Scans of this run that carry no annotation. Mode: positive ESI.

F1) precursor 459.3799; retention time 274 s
strong (>30%): 459.3806
medium (5-30%): 207.0986 301.1414 305.2431
weak (<5%): 122.1051 301.2176 341.2228 399.2989 406.4088 442.4098

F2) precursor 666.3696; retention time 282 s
strong (>30%): 621.3105 666.3682
medium (5-30%): 509.1848 565.2468
weak (<5%): 335.1777 433.1532 453.1246

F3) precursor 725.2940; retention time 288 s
strong (>30%): 643.2947 725.3013
medium (5-30%): 666.4827 684.2385
weak (<5%): 184.0743 335.1271 542.4852 542.5132

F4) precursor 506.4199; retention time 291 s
strong (>30%): 88.1122 506.4246
medium (5-30%): 88.0740 446.3824
weak (<5%): 326.3021

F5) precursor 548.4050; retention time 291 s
strong (>30%): 548.4084
medium (5-30%): 376.3944 394.4028 530.4016
weak (<5%): 88.1116 98.9816 155.0133 278.2466 474.3717 474.3871 488.1427 513.4177 530.4365 546.6415

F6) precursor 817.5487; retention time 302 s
strong (>30%): 219.1738 817.5482
medium (5-30%): 163.1109 576.2717 632.3340 688.3953
weak (<5%): 179.1055 184.0742 364.1880 470.2274 526.2896 538.2913 744.4602 800.5247

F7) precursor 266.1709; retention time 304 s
strong (>30%): 149.0234 150.0260 266.1731
medium (5-30%): 121.0269 122.0323 192.9635
weak (<5%): 164.9536 183.1195 192.0764 196.9654 199.0192 224.0960 231.1565

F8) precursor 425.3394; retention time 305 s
strong (>30%): 425.3379
medium (5-30%): 88.1111
weak (<5%): 59.0624 81.0785 133.0990 163.1429 165.0907 165.1604 313.1775 338.0907 347.3387 365.2735 369.2465 393.3691 407.3212

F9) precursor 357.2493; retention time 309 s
strong (>30%): 162.9459 340.3568 348.2442 357.2491
medium (5-30%): 118.9211 180.9559 236.2383 264.2694 348.7457
weak (<5%): 79.0591 82.0669 86.0978 136.9292 166.0618 172.1686 172.9556 184.0697 240.0427 254.1483 256.9662 258.0499 274.9799 294.2121 297.0722 341.0932

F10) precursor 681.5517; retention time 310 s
strong (>30%): 622.4792 681.5532
medium (5-30%): 498.4864
weak (<5%): 468.4760 474.4680 492.4783

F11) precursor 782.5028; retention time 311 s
strong (>30%): 184.0726 638.4510 697.5247 782.5081
medium (5-30%): 514.4594 723.4927
weak (<5%): 544.3409 599.4979 700.5392 723.4568

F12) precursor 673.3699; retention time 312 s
strong (>30%): 184.0714 655.5229
medium (5-30%): 673.3658

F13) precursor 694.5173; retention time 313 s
strong (>30%): 694.5186
medium (5-30%): 474.4663 492.4787 664.9813 665.4836
weak (<5%): 86.0966 184.0721 236.2359 264.2638 280.2641 281.2682 346.0110 357.2718 418.2079 419.2447 448.7805 449.2803 475.4671 493.4821 579.5369 603.0060 624.4041 625.4018 628.4174 654.4196 655.4271 669.4656 692.2861 692.7623

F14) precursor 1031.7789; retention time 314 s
strong (>30%): 1031.7910
medium (5-30%): 694.5165 856.5773
weak (<5%): 198.0888 492.4745 638.4458 638.4636 664.9768 664.9907 695.0206 786.0546 837.4794 971.4481

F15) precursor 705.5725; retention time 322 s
strong (>30%): 184.0731 705.5689
medium (5-30%): 185.0756 186.0775
weak (<5%): 125.0015 187.0806 687.5652 701.5542 702.5514 703.5668

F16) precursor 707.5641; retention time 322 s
strong (>30%): 707.5674
medium (5-30%): 524.5015 648.4951
weak (<5%): 184.0731 494.4895 500.4806 518.4956 677.9880 705.2833

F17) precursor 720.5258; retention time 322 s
strong (>30%): 720.5338
medium (5-30%): 500.4811 518.4939 690.9963
weak (<5%): 86.0962 184.0726 185.0764 262.2520 280.2635 346.0087 370.2562 444.2190 461.7896 462.2912 501.4873 519.4961 524.4940 636.4083 650.4248 654.4152 680.4293 681.4293 691.4961 718.2104 718.7140

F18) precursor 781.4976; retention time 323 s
strong (>30%): 723.5425 781.5017
medium (5-30%): 540.4760 664.4681
weak (<5%): 184.0707 262.0488 264.0424 597.4812 598.4841 598.5321 699.5352 721.1688 722.4815

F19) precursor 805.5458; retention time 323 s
strong (>30%): 664.4669 723.5396 805.5460
medium (5-30%): 540.4734
weak (<5%): 184.0719

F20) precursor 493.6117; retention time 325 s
strong (>30%): 102.1274 307.1118 363.1757 364.1754 420.2349 461.4345 476.3025
medium (5-30%): 101.1192 103.1323 147.1211 250.1839 251.0449 252.0502 265.2824 308.1133 367.3419 415.3481 415.3883 419.2337 433.3980 445.3672 447.3491 448.3517 461.4031 475.4494 476.2256 476.4460 477.2927
weak (<5%): 94.1142 100.1148 109.1020 237.2380 264.2709 309.2487 475.3777 476.3937

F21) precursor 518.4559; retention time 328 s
strong (>30%): 88.1130 262.2544 518.4585
medium (5-30%): 264.2698 280.2635 431.3506 500.4814
weak (<5%): 97.0996 100.1147 159.0639 167.0687 171.1002 179.0643 184.0695 250.2550 381.2991 387.2153 398.8600 420.2363 421.3538 459.2510 488.4882 500.3700 500.4499

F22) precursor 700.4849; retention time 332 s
strong (>30%): 641.4697 700.4894
medium (5-30%): 146.9808 184.0727 495.4395 517.4218 517.4783 640.4684 641.4150
weak (<5%): 495.4992 516.4750 528.4754 652.4668 689.5585

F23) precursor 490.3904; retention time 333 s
strong (>30%): 100.1113 490.3872
medium (5-30%): 100.1239 165.0925 251.2566
weak (<5%): 55.0537 59.0609 149.0216 265.1076

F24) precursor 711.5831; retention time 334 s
strong (>30%): 528.4756 652.4683
weak (<5%): 146.9812 488.4821 506.4948

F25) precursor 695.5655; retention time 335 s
strong (>30%): 695.5681
medium (5-30%): 512.5010 636.4944
weak (<5%): 482.4864 488.4807 488.5042 506.4951 693.3376

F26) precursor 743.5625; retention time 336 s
strong (>30%): 743.5662
medium (5-30%): 184.0734 560.5006 684.4937
weak (<5%): 146.9808 185.0761 538.5239 559.5001 711.5419 717.4373

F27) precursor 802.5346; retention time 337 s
strong (>30%): 219.1745 802.5443
medium (5-30%): 220.1777 619.4700 743.4642 785.5294
weak (<5%): 146.9818 184.0732 597.4889

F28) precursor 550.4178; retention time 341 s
strong (>30%): 550.4228
medium (5-30%): 378.4091 396.4205 532.4125
weak (<5%): 155.0130 264.2715 282.2940 476.3900 507.3811 532.5085

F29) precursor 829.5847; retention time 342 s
strong (>30%): 829.5840
medium (5-30%): 184.0727
weak (<5%): 219.1741 646.4828 769.4826 770.4836 826.8950

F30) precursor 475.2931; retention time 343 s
strong (>30%): 251.0451 307.1095 363.1718 419.2346 475.2980
medium (5-30%): 440.3491 457.4839
weak (<5%): 135.1172 265.2173 397.0417 414.9524 457.4598

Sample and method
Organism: Homo sapiens
Preparation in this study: Serum lipid extraction.
Method: LC-QTOF positive mode
Clinical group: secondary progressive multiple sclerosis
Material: serum
Data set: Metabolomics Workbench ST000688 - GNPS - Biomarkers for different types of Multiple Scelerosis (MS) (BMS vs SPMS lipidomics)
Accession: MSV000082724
